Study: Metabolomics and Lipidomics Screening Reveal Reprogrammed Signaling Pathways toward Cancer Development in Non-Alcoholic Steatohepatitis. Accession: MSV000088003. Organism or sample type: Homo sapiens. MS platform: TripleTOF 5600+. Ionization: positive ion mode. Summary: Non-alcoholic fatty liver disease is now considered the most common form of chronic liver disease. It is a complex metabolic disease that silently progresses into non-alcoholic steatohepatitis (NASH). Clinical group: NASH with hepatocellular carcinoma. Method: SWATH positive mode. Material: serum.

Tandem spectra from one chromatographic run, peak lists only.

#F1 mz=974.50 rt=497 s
m/z | Intensity
:-: | :-:
919.5658 | 18
934.5603 | 21
950.5717 | 26
951.0760 | 26
951.5483 | 29
952.0409 | 18
953.0911 | 22
953.5491 | 22
954.5557 | 20
957.5425 | 61
958.0237 | 39
958.5406 | 63
959.0395 | 32
959.5424 | 100
960.0534 | 21
960.5546 | 54
961.5751 | 29
962.5586 | 25
966.0414 | 18
966.5320 | 29
967.5246 | 22
971.5714 | 28

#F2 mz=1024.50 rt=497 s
m/z | Intensity
:-: | :-:
975.0955 | 71
975.5974 | 51
983.5936 | 100
984.1104 | 74
994.5742 | 64
1001.0792 | 62
1001.5732 | 60
1002.5845 | 76
1003.5812 | 75
1004.5849 | 50
1005.0885 | 80
1005.5769 | 67
1006.0764 | 60
1006.5648 | 60
1013.0755 | 54
1013.5773 | 66
1014.0729 | 76
1014.5654 | 51
1016.5967 | 73
1018.5979 | 52
1021.5529 | 89
1022.5760 | 51

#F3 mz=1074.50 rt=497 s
m/z | Intensity
:-: | :-:
806.2937 | 6
1051.7172 | 6
1052.6160 | 6
1053.6019 | 6
1054.6227 | 25
1055.6201 | 15
1056.6053 | 18
1057.5820 | 10
1058.4067 | 100
1059.4070 | 62
1060.4135 | 25
1060.6262 | 7
1061.1262 | 5
1061.6145 | 7
1064.6268 | 8
1068.5914 | 7
1069.1189 | 6
1069.6239 | 9
1070.1299 | 6
1070.6116 | 33
1071.6119 | 19
1072.6040 | 9

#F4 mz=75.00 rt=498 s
m/z | Intensity
:-: | :-:
53.0009 | 11
55.0535 | 6
59.0488 | 100
60.0446 | 6
60.0788 | 8
61.0315 | 16
65.0381 | 4
67.0516 | 5
69.0426 | 25
70.0630 | 3
72.0840 | 5
73.0612 | 4

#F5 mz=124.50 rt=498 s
m/z | Intensity
:-: | :-:
55.0524 | 8
57.0657 | 7
58.0632 | 54
59.0469 | 27
59.0714 | 17
61.0256 | 10
65.0369 | 20
67.0513 | 11
70.0630 | 11
72.0810 | 9
73.0645 | 24
80.0484 | 6
81.0671 | 7
91.0515 | 19
92.0504 | 8
93.0623 | 6
109.0072 | 6
114.0888 | 7
115.0487 | 14
118.0849 | 100
119.0895 | 8
121.0290 | 13

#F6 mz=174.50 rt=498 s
m/z | Intensity
:-: | :-:
73.0634 | 29
84.9584 | 23
91.0527 | 21
93.0665 | 20
105.0684 | 23
107.0477 | 24
117.0712 | 18
120.0810 | 22
121.0754 | 21
123.0797 | 19
135.0443 | 46
135.1059 | 30
149.0215 | 63
149.1106 | 25
157.0972 | 28
159.0646 | 26
161.0941 | 22
162.1120 | 100
163.0388 | 43
163.1230 | 26
170.1012 | 21
171.1477 | 19

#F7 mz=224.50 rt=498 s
m/z | Intensity
:-: | :-:
77.0396 | 13
79.0537 | 13
91.0541 | 20
93.0701 | 16
105.0006 | 84
115.0561 | 15
121.0652 | 17
129.0678 | 22
145.1013 | 15
149.0249 | 49
158.0271 | 13
159.0660 | 20
161.0645 | 100
165.0544 | 20
173.0797 | 12
177.0547 | 12
183.1034 | 17
204.1073 | 15
205.1609 | 56
219.1764 | 17
220.1858 | 24
222.1184 | 13

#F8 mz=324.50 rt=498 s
m/z | Intensity
:-: | :-:
89.0597 | 41
133.0841 | 45
173.0784 | 14
177.1091 | 14
195.1201 | 15
197.1081 | 15
227.1177 | 27
228.1025 | 13
255.1095 | 29
256.0925 | 12
273.1222 | 100
274.1115 | 35
287.1390 | 26
294.1654 | 21
301.1374 | 20
305.1557 | 23
314.1684 | 12
315.1339 | 74
316.1342 | 16
316.1787 | 54
316.6856 | 15
317.1131 | 13

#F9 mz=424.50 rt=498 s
m/z | Intensity
:-: | :-:
86.0596 | 27
87.0446 | 25
89.0604 | 44
131.0710 | 24
133.0861 | 75
147.0678 | 28
155.0715 | 23
177.1116 | 31
221.0862 | 30
391.2211 | 34
396.7579 | 32
397.2544 | 27
399.2560 | 32
403.2057 | 35
405.7583 | 100
406.2620 | 52
406.7348 | 23
409.1897 | 40
413.2437 | 58
415.2593 | 73
416.2478 | 28
422.2514 | 32

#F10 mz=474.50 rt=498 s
m/z | Intensity
:-: | :-:
89.0581 | 27
133.0847 | 43
177.1101 | 26
341.0185 | 87
342.0202 | 24
369.1222 | 27
429.0865 | 68
430.0861 | 32
445.1177 | 66
446.1206 | 38
447.1154 | 27
452.2905 | 28
453.2077 | 32
453.2947 | 24
455.2479 | 39
459.1690 | 26
459.2796 | 100
460.2849 | 75
461.2910 | 77
461.7935 | 43
468.2877 | 26
472.2823 | 30

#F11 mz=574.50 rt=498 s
m/z | Intensity
:-: | :-:
89.0576 | 16
133.0848 | 45
134.0879 | 6
177.1116 | 28
221.1380 | 12
265.1646 | 8
309.1924 | 7
503.3062 | 8
543.3035 | 16
544.3057 | 6
547.3312 | 100
548.3370 | 47
549.3385 | 15
560.3306 | 17
561.3243 | 8
564.3568 | 88
565.3622 | 65
566.3644 | 26
567.3632 | 7
569.3146 | 59
570.3211 | 16
571.3331 | 9

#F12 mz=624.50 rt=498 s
m/z | Intensity
:-: | :-:
89.0591 | 11
133.0846 | 29
155.0690 | 13
177.1111 | 16
261.1310 | 7
287.1478 | 8
305.1581 | 14
349.1840 | 10
543.2980 | 8
587.3259 | 100
588.3295 | 45
589.3303 | 12
604.3506 | 91
605.3587 | 51
606.3572 | 18
609.3094 | 30
610.3167 | 14
613.3749 | 11
619.0475 | 6
619.3636 | 9
620.8839 | 14
621.3842 | 9

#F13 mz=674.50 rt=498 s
m/z | Intensity
:-: | :-:
650.3944 | 9
651.3954 | 4
653.3368 | 15
654.3390 | 6
655.4007 | 5
656.0716 | 3
656.4012 | 4
669.3090 | 100
670.3135 | 35
671.3113 | 17
672.3188 | 6

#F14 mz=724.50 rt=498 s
m/z | Intensity
:-: | :-:
696.4238 | 22
697.4324 | 47
697.9283 | 35
698.4332 | 20
700.4300 | 34
701.4359 | 22
705.4295 | 57
705.9300 | 33
706.4150 | 36
707.4042 | 24
708.4174 | 39
710.4163 | 25
711.4286 | 24
712.4295 | 27
713.3366 | 100
714.3440 | 51
715.3408 | 27
716.4150 | 33
716.9125 | 21
717.4041 | 23
721.4224 | 60
722.4257 | 34

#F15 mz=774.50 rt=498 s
m/z | Intensity
:-: | :-:
751.4205 | 31
751.9479 | 26
752.4529 | 48
752.9618 | 100
753.4613 | 91
753.9589 | 44
754.4553 | 38
758.4138 | 31
759.4393 | 31
759.9515 | 24
760.4617 | 24
760.9608 | 62
761.4604 | 78
761.9544 | 35
762.4520 | 27
763.4287 | 27
764.4570 | 26
766.4655 | 31
767.4637 | 42
768.4472 | 27
771.9430 | 33
772.4504 | 35

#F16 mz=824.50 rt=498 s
m/z | Intensity
:-: | :-:
801.4501 | 18
803.4558 | 39
806.4702 | 21
807.4934 | 29
807.9891 | 25
808.4969 | 100
809.0001 | 87
809.4987 | 62
810.0026 | 18
810.5099 | 68
811.5081 | 46
812.4858 | 27
814.4834 | 21
815.4900 | 35
815.9937 | 19
816.4969 | 78
816.9991 | 60
817.4957 | 57
817.9925 | 21
818.4766 | 28
819.3969 | 53
819.9911 | 21

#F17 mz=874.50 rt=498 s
m/z | Intensity
:-: | :-:
842.5108 | 19
850.5084 | 20
851.4680 | 36
853.4839 | 21
854.4742 | 28
855.0044 | 26
855.4908 | 28
860.5010 | 20
861.4849 | 21
863.0170 | 27
863.4431 | 50
863.5316 | 20
864.0345 | 84
864.5330 | 100
865.0318 | 53
865.5239 | 35
866.4816 | 23
871.0271 | 20
871.5282 | 32
872.0327 | 74
872.5377 | 88
874.5046 | 19

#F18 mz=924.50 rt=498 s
m/z | Intensity
:-: | :-:
901.5264 | 29
902.0013 | 38
902.5067 | 67
903.0034 | 69
903.5057 | 63
904.0135 | 32
904.5151 | 39
905.5487 | 44
906.5242 | 29
910.0122 | 29
910.5078 | 44
911.0034 | 37
912.5248 | 33
915.5412 | 26
916.5289 | 31
918.5361 | 34
919.0629 | 29
919.5654 | 100
920.0737 | 87
920.5663 | 65
921.5611 | 76
922.5764 | 27

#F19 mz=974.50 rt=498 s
m/z | Intensity
:-: | :-:
950.5521 | 24
951.0364 | 27
951.5412 | 21
952.0628 | 18
952.5457 | 19
954.4890 | 20
957.5358 | 58
958.0452 | 36
958.5381 | 52
959.0411 | 29
959.5471 | 100
960.5588 | 65
961.5542 | 30
965.5451 | 21
966.0432 | 28
966.5276 | 24
967.0344 | 18
967.5600 | 19
969.0528 | 17
969.5195 | 20
971.5514 | 22
972.5466 | 18

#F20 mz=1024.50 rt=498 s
m/z | Intensity
:-: | :-:
975.6052 | 45
976.6447 | 39
1001.5919 | 35
1002.0776 | 45
1002.5729 | 47
1003.5712 | 38
1005.0748 | 100
1005.5750 | 89
1006.0990 | 41
1006.5858 | 63
1007.0643 | 37
1007.5698 | 50
1008.1055 | 43
1012.5883 | 40
1013.0718 | 66
1013.5732 | 83
1014.0703 | 69
1014.5763 | 86
1018.6360 | 37
1021.0712 | 41
1021.5632 | 51
1022.0765 | 42

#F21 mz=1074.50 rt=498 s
m/z | Intensity
:-: | :-:
936.3432 | 5
1030.6458 | 5
1039.1378 | 6
1054.6216 | 21
1055.0845 | 5
1055.6194 | 24
1056.6102 | 21
1057.6046 | 9
1058.4065 | 100
1059.4098 | 61
1059.6599 | 7
1060.4041 | 19
1060.6145 | 6
1061.1213 | 6
1061.5994 | 7
1064.6301 | 7
1068.6025 | 8
1069.1031 | 8
1069.6078 | 9
1070.6124 | 25
1071.6249 | 18
1072.6178 | 10

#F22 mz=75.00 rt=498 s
m/z | Intensity
:-: | :-:
50.0151 | 5
51.0218 | 8
53.0016 | 16
53.0392 | 12
56.0492 | 12
58.0329 | 12
58.0634 | 6
59.0487 | 100
60.0449 | 6
60.0811 | 11
61.0389 | 19
63.0247 | 6
65.0405 | 9
69.0436 | 11
70.0663 | 5

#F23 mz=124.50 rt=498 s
m/z | Intensity
:-: | :-:
55.0532 | 7
58.0649 | 55
59.0478 | 20
59.0715 | 21
61.0274 | 8
65.0386 | 17
67.0542 | 13
70.0647 | 8
72.0803 | 8
73.0641 | 15
77.0385 | 11
79.0521 | 6
80.0488 | 8
91.0544 | 18
93.0673 | 7
97.0578 | 10
106.0678 | 6
116.0630 | 7
118.0855 | 100
119.0862 | 10
120.0831 | 7
121.0288 | 19

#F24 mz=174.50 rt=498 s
m/z | Intensity
:-: | :-:
55.0530 | 32
59.0479 | 32
73.0636 | 31
77.0382 | 26
84.9584 | 34
91.0526 | 26
105.0673 | 30
118.0846 | 35
130.0365 | 24
132.0799 | 33
135.0420 | 69
143.0707 | 37
149.0236 | 92
150.0431 | 23
156.0915 | 32
161.0928 | 44
162.1113 | 100
163.0411 | 31
163.1217 | 27
164.1245 | 24
170.0993 | 38
172.1138 | 41

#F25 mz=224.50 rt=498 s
m/z | Intensity
:-: | :-:
57.0690 | 5
69.0693 | 5
91.0525 | 5
93.0681 | 5
104.9991 | 100
117.0698 | 5
129.0694 | 5
130.0311 | 8
143.0508 | 13
149.0227 | 24
159.0667 | 9
161.0628 | 92
162.0661 | 8
165.0523 | 8
176.0365 | 5
177.0528 | 4
204.1051 | 12
205.1091 | 6
205.1565 | 24
219.1730 | 6
220.1850 | 5
222.1117 | 5

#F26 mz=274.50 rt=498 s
m/z | Intensity
:-: | :-:
89.0581 | 5
104.9997 | 35
106.9958 | 5
121.0276 | 4
133.0869 | 6
143.0532 | 6
149.0217 | 100
150.0249 | 8
161.0613 | 31
162.0639 | 8
163.0562 | 5
177.1125 | 4
205.0840 | 8
227.0672 | 7
233.0841 | 6
250.1092 | 19
251.1106 | 7
252.1051 | 4
265.9780 | 8
267.9771 | 7
270.2725 | 4
272.0911 | 27

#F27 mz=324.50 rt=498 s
m/z | Intensity
:-: | :-:
69.0332 | 12
87.0449 | 14
89.0598 | 55
133.0857 | 48
155.0718 | 19
173.0795 | 15
177.1109 | 20
197.1090 | 16
219.1215 | 18
227.1146 | 14
241.1356 | 14
261.1331 | 15
273.1215 | 45
274.1181 | 24
287.1406 | 19
294.1682 | 20
305.1587 | 16
310.0446 | 14
315.1342 | 39
316.1810 | 100
316.6835 | 36
317.1859 | 12

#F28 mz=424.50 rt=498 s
m/z | Intensity
:-: | :-:
86.0589 | 23
89.0604 | 49
133.0862 | 77
155.0678 | 22
177.1117 | 34
195.1189 | 28
283.1773 | 20
295.1039 | 21
391.2324 | 38
396.7582 | 55
397.2585 | 29
399.2556 | 56
405.7630 | 100
406.2666 | 51
409.1852 | 29
413.2423 | 55
413.7439 | 30
415.2521 | 52
416.2524 | 24
416.7521 | 20
417.2567 | 22
421.1594 | 28

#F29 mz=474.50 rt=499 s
m/z | Intensity
:-: | :-:
133.0850 | 40
147.0649 | 25
177.1107 | 26
221.0840 | 33
341.0170 | 81
369.1226 | 26
429.0848 | 47
445.1187 | 56
446.1146 | 30
447.1203 | 25
452.2832 | 25
452.7871 | 24
453.2159 | 34
455.2505 | 39
459.2811 | 100
460.2798 | 57
461.2895 | 84
461.7910 | 46
462.2962 | 39
463.1561 | 23
468.2852 | 25
472.2813 | 26

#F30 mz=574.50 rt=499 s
m/z | Intensity
:-: | :-:
89.0580 | 15
133.0842 | 44
177.1105 | 28
221.1375 | 11
265.1638 | 8
309.1902 | 6
503.3045 | 7
543.3009 | 16
544.3058 | 6
547.3305 | 100
548.3354 | 49
549.3373 | 14
560.3290 | 14
561.3248 | 9
564.3564 | 88
565.3605 | 65
566.3618 | 28
567.3597 | 6
569.3145 | 60
570.3162 | 18
571.3339 | 10
572.3599 | 7

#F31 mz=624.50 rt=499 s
m/z | Intensity
:-: | :-:
89.0583 | 15
133.0850 | 38
155.0694 | 19
177.1108 | 22
261.1337 | 10
287.1482 | 9
305.1591 | 13
349.1843 | 10
393.2087 | 9
543.3013 | 12
587.3267 | 100
588.3315 | 36
589.3319 | 9
604.3509 | 95
605.3582 | 46
606.3602 | 16
609.3074 | 31
610.3099 | 10
613.3696 | 9
619.3718 | 9
620.8846 | 11
621.3861 | 11

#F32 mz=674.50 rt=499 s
m/z | Intensity
:-: | :-:
650.3953 | 7
651.3997 | 4
653.3406 | 17
654.3444 | 7
669.3107 | 100
670.3173 | 35
671.3143 | 19
672.3161 | 5

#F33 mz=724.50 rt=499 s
m/z | Intensity
:-: | :-:
696.4182 | 25
697.4293 | 51
697.9295 | 41
700.4338 | 24
701.4168 | 25
704.4288 | 29
705.4296 | 53
705.9270 | 36
706.4156 | 31
707.4181 | 22
708.4199 | 30
709.4267 | 22
710.4291 | 28
712.4327 | 30
713.3387 | 100
714.3446 | 40
715.3542 | 36
716.4037 | 39
716.9147 | 23
719.4203 | 21
721.4263 | 49
722.4285 | 38

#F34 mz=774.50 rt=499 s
m/z | Intensity
:-: | :-:
751.4148 | 41
752.4482 | 47
752.9663 | 91
753.4619 | 100
753.9669 | 49
754.4561 | 34
757.7198 | 27
758.0513 | 37
758.3956 | 48
760.4659 | 27
760.9609 | 74
761.4623 | 82
761.9651 | 34
762.4565 | 37
766.4602 | 36
766.7975 | 28
767.1388 | 27
767.4666 | 34
767.9666 | 27
768.4616 | 40
771.9474 | 40
772.4448 | 28

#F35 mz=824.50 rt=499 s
m/z | Intensity
:-: | :-:
804.4642 | 30
805.4570 | 22
806.4670 | 22
807.4832 | 32
807.9873 | 22
808.4968 | 100
808.9966 | 85
809.4954 | 60
809.9918 | 23
810.5020 | 84
811.5000 | 48
812.4828 | 20
814.4695 | 20
815.4907 | 22
816.4933 | 78
816.9957 | 64
817.4891 | 47
818.4751 | 29
819.3991 | 31
819.4733 | 23
820.4834 | 27
822.4904 | 26

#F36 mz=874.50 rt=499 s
m/z | Intensity
:-: | :-:
850.5164 | 29
852.4577 | 26
853.4874 | 22
854.4667 | 40
854.9917 | 30
855.4852 | 40
855.9874 | 33
858.4908 | 26
860.4788 | 29
862.4993 | 35
863.0246 | 38
863.4276 | 69
863.5283 | 29
864.0349 | 81
864.5391 | 100
865.0360 | 58
865.5275 | 40
869.5183 | 26
871.5275 | 36
872.0360 | 85
872.5355 | 94
874.5061 | 23

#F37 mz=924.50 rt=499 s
m/z | Intensity
:-: | :-:
901.9940 | 59
902.5054 | 63
903.0106 | 38
903.5027 | 55
904.5551 | 34
905.5505 | 29
906.5430 | 23
908.5181 | 24
909.9908 | 25
911.0083 | 41
911.5253 | 36
912.0164 | 22
913.0053 | 25
916.5328 | 27
918.0270 | 27
918.5610 | 30
919.0632 | 33
919.5644 | 100
920.0677 | 69
920.5693 | 64
921.5753 | 52
922.5552 | 26

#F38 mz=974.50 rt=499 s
m/z | Intensity
:-: | :-:
950.5526 | 25
951.0536 | 28
951.5482 | 38
953.5499 | 22
954.4803 | 23
956.5682 | 20
957.5352 | 49
958.0322 | 40
958.5410 | 52
959.0449 | 33
959.5424 | 100
960.5488 | 48
961.0728 | 26
961.5647 | 27
962.5443 | 26
964.5395 | 20
965.5261 | 23
966.0332 | 24
966.5234 | 21
967.0381 | 26
968.0615 | 21
971.5729 | 20

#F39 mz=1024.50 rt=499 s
m/z | Intensity
:-: | :-:
975.5956 | 51
983.6022 | 43
994.5834 | 41
1001.5563 | 66
1002.0770 | 55
1002.5652 | 68
1003.5480 | 54
1005.0798 | 79
1005.5789 | 48
1006.0809 | 82
1006.5827 | 55
1007.0866 | 42
1013.0656 | 57
1013.5746 | 100
1014.0731 | 59
1014.5740 | 67
1015.5814 | 53
1016.5936 | 53
1019.5674 | 43
1021.0685 | 50
1021.5640 | 72
1022.5747 | 49

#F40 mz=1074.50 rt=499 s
m/z | Intensity
:-: | :-:
1038.6499 | 5
1039.6505 | 5
1049.1130 | 5
1052.6472 | 6
1054.6091 | 22
1055.6453 | 22
1056.6049 | 19
1057.6071 | 11
1058.4106 | 100
1059.4171 | 53
1060.4171 | 23
1060.6113 | 5
1061.1161 | 7
1068.6073 | 8
1069.1104 | 9
1069.6262 | 11
1070.6182 | 25
1071.0416 | 5
1071.3058 | 7
1071.6177 | 18
1071.8097 | 5
1072.6215 | 11

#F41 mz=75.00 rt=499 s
m/z | Intensity
:-: | :-:
51.0218 | 3
53.0006 | 24
53.0386 | 10
55.0531 | 12
56.0482 | 5
58.0296 | 13
58.0645 | 4
59.0489 | 100
60.0508 | 18
60.0790 | 6
61.0295 | 13
65.0367 | 4
69.0440 | 26
72.0822 | 5
73.0630 | 4

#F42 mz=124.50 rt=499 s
m/z | Intensity
:-: | :-:
55.0555 | 9
56.0529 | 6
58.0657 | 66
59.0500 | 27
59.0730 | 30
65.0399 | 14
70.0644 | 7
72.0807 | 10
73.0655 | 20
77.0381 | 9
78.0387 | 9
79.0553 | 7
81.0701 | 5
93.0655 | 6
103.0553 | 6
106.0705 | 6
107.0501 | 6
116.0656 | 9
118.0872 | 100
119.0885 | 10
121.0310 | 24
122.0985 | 13

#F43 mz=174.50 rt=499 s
m/z | Intensity
:-: | :-:
55.0553 | 30
59.0513 | 33
67.0547 | 33
73.0648 | 46
84.9607 | 32
93.0686 | 34
107.0518 | 29
107.0842 | 26
118.0871 | 35
120.0801 | 32
121.1026 | 28
123.0810 | 34
135.0471 | 72
149.0246 | 86
160.0967 | 32
161.1008 | 34
162.1148 | 100
163.0399 | 63
163.1231 | 31
167.0853 | 35
170.0938 | 33
171.1102 | 26

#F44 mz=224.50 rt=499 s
m/z | Intensity
:-: | :-:
57.0707 | 5
58.9951 | 4
77.0059 | 4
93.0694 | 4
105.0009 | 100
106.0030 | 4
115.0582 | 4
130.0318 | 6
143.0527 | 15
149.0224 | 16
159.0662 | 4
161.0630 | 81
162.0677 | 6
165.0558 | 4
176.0391 | 3
177.0554 | 4
204.1065 | 12
205.1581 | 13
213.1100 | 4
217.1035 | 5
220.1795 | 7

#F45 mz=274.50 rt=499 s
m/z | Intensity
:-: | :-:
57.0696 | 4
104.9997 | 60
106.0021 | 5
106.9974 | 6
130.0334 | 4
143.0537 | 8
149.0237 | 100
150.0266 | 12
161.0629 | 38
162.0650 | 9
163.0605 | 5
204.1066 | 6
205.0873 | 10
225.9697 | 4
227.0714 | 9
233.0857 | 12
250.1112 | 17
251.1134 | 7
255.1113 | 4
260.1841 | 3
265.9842 | 6
272.0918 | 20

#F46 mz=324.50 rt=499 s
m/z | Intensity
:-: | :-:
87.0435 | 16
89.0583 | 69
111.0422 | 15
131.0740 | 19
133.0842 | 63
155.0683 | 19
173.0789 | 16
177.1087 | 22
199.0946 | 17
227.1169 | 20
241.1359 | 18
255.1155 | 22
263.1462 | 15
273.1239 | 78
274.1152 | 20
287.1435 | 21
288.1406 | 15
305.1575 | 27
310.0475 | 23
315.1319 | 57
316.1778 | 100
316.6782 | 27

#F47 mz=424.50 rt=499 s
m/z | Intensity
:-: | :-:
89.0602 | 71
133.0866 | 100
151.0933 | 32
177.1125 | 45
195.1210 | 43
295.1059 | 61
310.0490 | 32
371.2260 | 31
391.2252 | 34
393.2024 | 36
396.7569 | 32
397.2541 | 43
399.2572 | 37
405.7596 | 59
406.2603 | 67
406.7593 | 31
409.1935 | 39
411.2285 | 49
413.2376 | 85
415.2599 | 73
419.2180 | 29
421.7584 | 28

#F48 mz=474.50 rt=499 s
m/z | Intensity
:-: | :-:
86.0594 | 22
89.0599 | 26
133.0866 | 50
147.0663 | 22
341.0182 | 74
342.0213 | 21
369.1253 | 25
429.0919 | 44
431.0919 | 22
445.1186 | 63
446.1277 | 27
447.1230 | 22
452.2926 | 33
453.2113 | 43
454.2921 | 20
455.2484 | 32
459.2838 | 61
460.2845 | 26
461.2967 | 100
461.7971 | 51
462.2983 | 20
472.2834 | 32

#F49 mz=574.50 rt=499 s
m/z | Intensity
:-: | :-:
89.0604 | 15
133.0869 | 45
177.1136 | 31
221.1408 | 10
265.1685 | 8
309.1937 | 7
503.3100 | 9
543.3030 | 17
547.3350 | 100
548.3397 | 48
549.3411 | 12
560.3342 | 15
561.3248 | 9
564.3602 | 90
565.3648 | 68
565.8547 | 6
566.3665 | 30
567.3691 | 6
569.3181 | 61
570.3243 | 19
571.3451 | 8
572.3611 | 8

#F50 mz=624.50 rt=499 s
m/z | Intensity
:-: | :-:
89.0604 | 16
133.0871 | 41
155.0720 | 21
177.1139 | 26
261.1375 | 10
287.1532 | 12
305.1633 | 15
349.1891 | 12
393.2153 | 12
437.2411 | 10
543.3069 | 12
587.3312 | 100
588.3373 | 37
589.3347 | 11
604.3563 | 98
605.3633 | 48
606.3640 | 16
609.3149 | 26
610.3130 | 12
613.3787 | 12
620.8916 | 12
621.3932 | 12

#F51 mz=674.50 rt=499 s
m/z | Intensity
:-: | :-:
633.3596 | 4
650.3932 | 7
651.3864 | 4
653.3386 | 21
654.3439 | 7
669.3099 | 100
670.3156 | 42
671.3155 | 22
672.3213 | 6

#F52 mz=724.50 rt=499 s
m/z | Intensity
:-: | :-:
697.4329 | 56
697.9329 | 43
699.4445 | 26
700.4376 | 36
701.4305 | 29
704.4310 | 29
705.4282 | 60
705.9319 | 43
706.4054 | 36
707.4089 | 35
708.4189 | 32
709.4106 | 29
710.4216 | 30
712.4338 | 36
713.3388 | 100
713.4396 | 29
714.3492 | 60
715.3546 | 36
716.4144 | 45
720.4214 | 25
721.4330 | 57
722.4242 | 41

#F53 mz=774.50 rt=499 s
m/z | Intensity
:-: | :-:
751.4345 | 27
751.9518 | 37
752.4477 | 38
752.9673 | 100
753.4638 | 99
753.9675 | 53
754.4547 | 41
757.7208 | 48
758.0500 | 55
758.3920 | 37
759.4446 | 30
760.4606 | 30
760.9651 | 74
761.4630 | 72
761.9598 | 35
762.4558 | 27
766.4652 | 36
766.8054 | 31
767.4720 | 44
768.4644 | 28
771.9510 | 33
772.4518 | 35

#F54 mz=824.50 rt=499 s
m/z | Intensity
:-: | :-:
793.4974 | 21
802.4865 | 21
803.4866 | 25
804.4843 | 27
807.4807 | 40
807.9966 | 23
808.5038 | 100
809.0012 | 85
809.4993 | 65
810.5126 | 77
811.5122 | 50
812.4937 | 27
815.5043 | 24
816.4984 | 78
817.0038 | 69
817.5017 | 59
817.9921 | 25
818.4781 | 23
819.4077 | 29
819.4856 | 23
821.4573 | 23
824.4951 | 22

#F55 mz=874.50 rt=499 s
m/z | Intensity
:-: | :-:
843.0217 | 19
850.5078 | 28
851.0131 | 19
854.4852 | 31
854.9730 | 22
855.4884 | 45
856.4822 | 22
860.4822 | 28
861.4858 | 25
862.4675 | 39
863.0191 | 41
863.4236 | 55
863.5207 | 25
864.0333 | 84
864.5316 | 100
865.0345 | 64
865.5239 | 35
866.0242 | 19
871.0307 | 21
871.5341 | 26
872.0283 | 81
872.5276 | 96

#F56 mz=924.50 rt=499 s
m/z | Intensity
:-: | :-:
902.0003 | 56
902.5061 | 55
903.0045 | 68
903.5051 | 42
904.0120 | 36
904.5118 | 49
905.0474 | 27
905.5422 | 37
906.5403 | 25
907.5120 | 27
909.5088 | 32
910.5042 | 42
911.4954 | 23
912.4734 | 38
912.9685 | 25
919.0509 | 37
919.5724 | 79
920.0692 | 100
920.5634 | 75
921.0671 | 38
921.5699 | 59
922.5618 | 45

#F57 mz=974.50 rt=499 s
m/z | Intensity
:-: | :-:
950.5446 | 34
951.0557 | 34
951.5217 | 27
952.5461 | 19
953.5527 | 24
954.5458 | 22
957.5364 | 55
958.0261 | 50
958.5314 | 58
959.0417 | 39
959.5461 | 100
960.0696 | 18
960.5588 | 44
961.0650 | 21
961.5397 | 31
964.5185 | 29
965.5472 | 19
966.0389 | 28
966.5439 | 24
967.0330 | 22
971.5605 | 27
972.5699 | 22

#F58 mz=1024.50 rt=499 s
m/z | Intensity
:-: | :-:
975.0991 | 65
975.6003 | 44
976.0932 | 36
983.6022 | 100
984.0979 | 82
994.0884 | 37
994.5848 | 46
1001.5682 | 35
1002.0881 | 48
1005.0877 | 67
1005.5829 | 70
1006.0759 | 58
1006.5936 | 49
1007.1039 | 35
1013.0718 | 66
1013.5613 | 93
1014.0882 | 60
1014.5718 | 51
1015.5789 | 60
1021.0737 | 40
1021.5810 | 65
1022.0815 | 43

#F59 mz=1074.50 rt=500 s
m/z | Intensity
:-: | :-:
1038.6375 | 8
1039.1425 | 11
1054.6219 | 31
1055.6423 | 21
1056.6021 | 14
1057.6066 | 13
1058.4073 | 100
1059.4050 | 62
1059.5995 | 10
1060.4143 | 18
1061.6230 | 10
1062.5923 | 8
1068.6147 | 10
1069.1207 | 12
1069.6157 | 15
1070.1207 | 10
1070.6084 | 32
1071.0563 | 14
1071.3014 | 10
1071.5880 | 30
1071.8004 | 11
1072.6266 | 15

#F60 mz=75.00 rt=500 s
m/z | Intensity
:-: | :-:
51.0222 | 4
53.0014 | 7
55.0555 | 12
56.9651 | 5
58.0295 | 6
59.0493 | 100
60.0488 | 9
60.0764 | 6
61.0320 | 22
63.9981 | 4
69.0427 | 21
70.0613 | 4
72.0828 | 5
73.0769 | 6
